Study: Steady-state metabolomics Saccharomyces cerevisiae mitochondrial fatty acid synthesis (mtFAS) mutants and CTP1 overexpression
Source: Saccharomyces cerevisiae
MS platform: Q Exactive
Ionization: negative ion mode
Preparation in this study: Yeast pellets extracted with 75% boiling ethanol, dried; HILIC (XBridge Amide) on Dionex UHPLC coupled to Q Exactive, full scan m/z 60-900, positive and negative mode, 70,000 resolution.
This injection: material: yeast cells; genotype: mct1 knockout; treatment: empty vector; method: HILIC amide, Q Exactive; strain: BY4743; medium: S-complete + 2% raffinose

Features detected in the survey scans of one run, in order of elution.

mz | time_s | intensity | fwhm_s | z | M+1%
326.147 | 113 | 3.7e6 | 2 | 2 | 42
229.181 | 113 | 3.0e6 | 4 | - | -
194.119 | 113 | 2.8e6 | 4 | - | -
133.066 | 113 | 2.3e6 | 7 | - | -
225.025 | 113 | 2.1e6 | 6 | - | -
159.082 | 113 | 9.3e6 | 4 | - | -
131.041 | 113 | 2.1e6 | 4 | - | -
671.312 | 114 | 4.1e6 | 3 | 1 | 42
477.181 | 114 | 2.3e6 | 4 | - | -
315.244 | 114 | 2.1e6 | 4 | - | -
432.288 | 114 | 8.7e6 | 3 | 1 | 35
271.228 | 114 | 7.9e6 | 2 | 1 | 19
430.195 | 114 | 3.4e6 | 5 | - | -
249.150 | 114 | 3.3e6 | 4 | - | -
165.056 | 114 | 3.1e6 | 5 | - | -
213.186 | 114 | 2.3e6 | 4 | - | -
491.192 | 114 | 2.1e6 | 5 | - | -
335.152 | 115 | 7.9e6 | 3 | 2 | 46
117.929 | 115 | 2.1e6 | 5 | - | -
231.175 | 115 | 2.8e6 | 4 | - | -
227.029 | 115 | 2.7e6 | 4 | - | -
261.016 | 115 | 2.6e6 | 4 | - | -
201.150 | 115 | 5.0e6 | 4 | - | -
163.040 | 115 | 3.4e6 | 4 | - | -
419.302 | 115 | 3.2e6 | 4 | - | -
299.223 | 115 | 2.5e6 | 2 | - | -
475.224 | 115 | 1.2e7 | 2 | - | -
429.191 | 115 | 1.1e7 | 6 | - | -
489.213 | 115 | 2.3e6 | 3 | - | -
309.171 | 115 | 2.1e6 | 5 | - | -
613.375 | 116 | 4.9e6 | 3 | 1 | 59
131.041 | 116 | 3.0e6 | 1 | - | -
124.992 | 116 | 1.3e7 | 1 | - | -
432.188 | 116 | 9.1e6 | 4 | 1 | 18
82.954 | 116 | 7.8e6 | 5 | - | -
194.906 | 116 | 7.3e6 | 2 | - | -
110.958 | 116 | 5.7e6 | 1 | - | -
156.964 | 116 | 3.3e6 | 3 | - | -
84.951 | 116 | 2.9e6 | 8 | - | -
448.174 | 116 | 2.9e6 | 5 | - | -
98.956 | 116 | 2.7e6 | 3 | - | -
110.976 | 116 | 2.6e6 | 4 | - | -
355.168 | 116 | 7.0e6 | 4 | - | -
82.030 | 116 | 5.6e6 | 1 | - | -
148.063 | 117 | 2.7e6 | 3 | - | -
234.001 | 117 | 2.7e6 | 3 | - | -
385.179 | 117 | 1.2e7 | 4 | - | -
243.197 | 117 | 1.0e7 | 3 | 1 | 18
187.134 | 117 | 9.4e6 | 3 | - | -
421.156 | 117 | 7.8e6 | 4 | 1 | 28
295.228 | 117 | 5.3e6 | 6 | 1 | 22
284.223 | 117 | 5.0e6 | 3 | 1 | 19
135.971 | 117 | 4.1e6 | 1 | - | -
433.317 | 117 | 2.9e6 | 5 | - | -
165.041 | 117 | 2.7e6 | 4 | - | -
133.992 | 117 | 2.7e6 | 2 | - | -
353.191 | 117 | 2.6e6 | 2 | - | -
122.062 | 117 | 2.5e6 | 3 | - | -
412.165 | 117 | 2.1e6 | 4 | - | -
221.155 | 118 | 1.3e7 | 3 | - | -
323.223 | 118 | 4.1e6 | 3 | - | -
141.021 | 118 | 4.0e6 | 1 | - | -
403.189 | 119 | 1.2e7 | 3 | 1 | 18
129.056 | 119 | 1.2e7 | 3 | - | -
282.104 | 119 | 6.5e6 | 2 | 1 | 22
343.285 | 119 | 6.1e6 | 4 | - | -
358.993 | 119 | 4.5e6 | 2 | - | -
475.198 | 119 | 4.2e6 | 8 | - | -
326.093 | 119 | 3.8e6 | 3 | - | -
404.257 | 119 | 2.9e6 | 3 | - | -
135.046 | 119 | 2.6e6 | 2 | - | -
429.301 | 119 | 2.6e6 | 3 | - | -
185.155 | 119 | 2.3e6 | 2 | - | -
81.046 | 119 | 3.7e6 | 7 | - | -
179.072 | 119 | 2.5e6 | 6 | - | -
214.110 | 119 | 2.1e6 | 6 | - | -
147.032 | 119 | 7.5e6 | 3 | - | -
185.047 | 119 | 3.4e6 | 6 | - | -
395.211 | 120 | 1.5e7 | 1 | - | -
365.164 | 120 | 9.0e6 | 5 | - | -
323.153 | 120 | 6.7e6 | 2 | - | -
367.180 | 120 | 4.7e6 | 3 | - | -
200.072 | 120 | 2.4e6 | 3 | - | -
150.068 | 120 | 7.5e6 | 7 | - | -
82.030 | 120 | 5.1e6 | 5 | - | -
285.243 | 121 | 1.0e7 | 3 | 1 | 20
173.118 | 121 | 7.5e6 | 4 | - | -
223.061 | 121 | 6.8e6 | 4 | - | -
256.192 | 121 | 4.0e6 | 3 | - | -
441.337 | 121 | 3.6e6 | 3 | 1 | 34
121.030 | 121 | 2.9e6 | 5 | - | -
472.198 | 121 | 2.6e6 | 1 | - | -
301.266 | 121 | 2.1e6 | 2 | - | -
124.016 | 121 | 2.6e6 | 1 | - | -
186.042 | 121 | 2.2e6 | 5 | - | -
299.026 | 121 | 5.6e6 | 3 | - | -
136.892 | 121 | 5.1e6 | 1 | - | -
202.088 | 122 | 4.7e6 | 3 | - | -
322.108 | 122 | 3.0e6 | 1 | - | -
158.061 | 122 | 2.3e6 | 4 | - | -
278.117 | 122 | 3.3e6 | 7 | - | -
287.223 | 123 | 1.6e7 | 3 | - | -
241.181 | 123 | 3.9e6 | 4 | - | -
370.083 | 123 | 2.4e6 | 3 | - | -
291.045 | 123 | 2.3e6 | 2 | - | -
134.895 | 123 | 1.6e7 | 1 | - | -
136.892 | 123 | 4.7e6 | 2 | - | -
178.844 | 123 | 3.3e6 | 2 | - | -
168.103 | 123 | 7.0e6 | 2 | - | -
293.212 | 123 | 2.6e6 | 4 | - | -
257.212 | 124 | 7.6e6 | 2 | - | -
157.124 | 124 | 5.9e6 | 2 | - | -
209.155 | 124 | 4.9e6 | 2 | - | -
237.081 | 124 | 3.6e6 | 4 | 2 | 33
273.234 | 124 | 3.2e6 | 3 | - | -
288.226 | 124 | 3.0e6 | 3 | - | -
431.258 | 124 | 3.0e6 | 2 | - | -
159.103 | 124 | 2.7e6 | 3 | - | -
253.145 | 124 | 2.6e6 | 2 | - | -
283.191 | 124 | 2.1e6 | 4 | - | -
337.096 | 124 | 1.3e7 | 2 | - | -
150.067 | 124 | 7.9e6 | 3 | 1 | 11
323.080 | 124 | 6.4e6 | 1 | - | -
367.180 | 124 | 5.2e6 | 1 | - | -
295.122 | 124 | 2.3e6 | 3 | - | -
160.071 | 124 | 2.1e6 | 11 | - | -
92.026 | 124 | 1.4e7 | 10 | - | -
122.036 | 124 | 1.3e7 | 10 | - | -
107.025 | 124 | 1.0e7 | 11 | 1 | 6
89.015 | 124 | 9.0e6 | 9 | - | -
119.025 | 124 | 8.4e6 | 9 | - | -
120.021 | 124 | 6.9e6 | 4 | - | -
82.030 | 124 | 6.4e6 | 4 | - | -
110.036 | 124 | 6.2e6 | 13 | - | -
143.037 | 124 | 5.6e6 | 4 | - | -
82.041 | 124 | 5.2e6 | 2 | - | -
108.021 | 124 | 4.7e6 | 2 | - | -
117.021 | 124 | 4.1e6 | 2 | - | -
135.032 | 124 | 3.7e6 | 7 | - | -
104.026 | 124 | 3.7e6 | 10 | - | -
99.020 | 124 | 3.6e6 | 5 | - | -
150.031 | 124 | 3.3e6 | 13 | - | -
121.028 | 124 | 3.2e6 | 4 | - | -
123.020 | 124 | 3.0e6 | 10 | - | -
118.005 | 124 | 3.0e6 | 5 | - | -
160.063 | 124 | 2.9e6 | 13 | - | -
111.020 | 124 | 2.6e6 | 10 | - | -
132.061 | 124 | 2.4e6 | 10 | - | -
138.031 | 124 | 2.2e6 | 6 | - | -
144.045 | 125 | 5.8e6 | 2 | - | -
179.083 | 125 | 2.2e6 | 6 | - | -
313.239 | 125 | 1.2e7 | 3 | 1 | 20
315.100 | 125 | 1.2e7 | 3 | 1 | 17
143.108 | 125 | 6.8e6 | 2 | - | -
213.150 | 125 | 3.1e6 | 3 | - | -
481.257 | 125 | 3.0e6 | 3 | - | -
141.021 | 126 | 3.9e6 | 4 | - | -
146.036 | 126 | 1.7e7 | 4 | 1 | 8
116.026 | 126 | 1.4e7 | 9 | 1 | 8
155.037 | 126 | 1.0e7 | 4 | - | -
149.047 | 126 | 8.7e6 | 11 | - | -
82.041 | 126 | 6.6e6 | 2 | - | -
182.047 | 126 | 6.3e6 | 4 | - | -
106.045 | 126 | 5.6e6 | 2 | - | -
170.047 | 126 | 5.6e6 | 4 | - | -
223.074 | 126 | 4.9e6 | 5 | - | -
181.052 | 126 | 4.1e6 | 4 | - | -
130.046 | 126 | 3.9e6 | 5 | - | -
158.056 | 126 | 3.3e6 | 5 | - | -
108.040 | 126 | 3.1e6 | 4 | - | -
238.085 | 126 | 3.0e6 | 2 | - | -
151.063 | 126 | 2.3e6 | 5 | - | -
171.032 | 126 | 2.1e6 | 3 | - | -
479.161 | 126 | 8.5e6 | 3 | 1 | 23
235.088 | 126 | 4.2e6 | 2 | - | -
144.046 | 126 | 3.5e6 | 3 | - | -
193.135 | 126 | 3.2e6 | 3 | - | -
582.270 | 126 | 3.0e6 | 3 | 1 | 26
97.005 | 126 | 2.9e6 | 2 | - | -
81.046 | 127 | 3.7e6 | 6 | - | -
243.197 | 127 | 1.2e7 | 3 | 1 | 17
433.307 | 127 | 1.2e7 | 3 | 1 | 23
159.103 | 127 | 4.6e6 | 4 | - | -
165.056 | 127 | 3.9e6 | 4 | - | -
211.098 | 127 | 3.5e6 | 3 | - | -
459.312 | 127 | 3.1e6 | 3 | - | -
253.120 | 127 | 2.9e6 | 4 | - | -
167.046 | 127 | 2.5e6 | 3 | - | -
229.181 | 127 | 2.3e6 | 3 | - | -
167.108 | 127 | 2.1e6 | 3 | - | -
115.031 | 127 | 4.5e6 | 11 | - | -
131.072 | 128 | 4.2e6 | 3 | - | -
807.503 | 128 | 4.2e6 | 3 | 1 | 34
465.145 | 128 | 2.1e6 | 2 | - | -
457.332 | 128 | 1.4e7 | 3 | 1 | 37
506.325 | 128 | 1.4e7 | 3 | 1 | 30
725.425 | 128 | 1.0e7 | 3 | 1 | 42
443.317 | 128 | 3.0e6 | 3 | 1 | 37
753.456 | 128 | 3.0e6 | 3 | 1 | 38
443.171 | 128 | 2.8e6 | 3 | 1 | 40
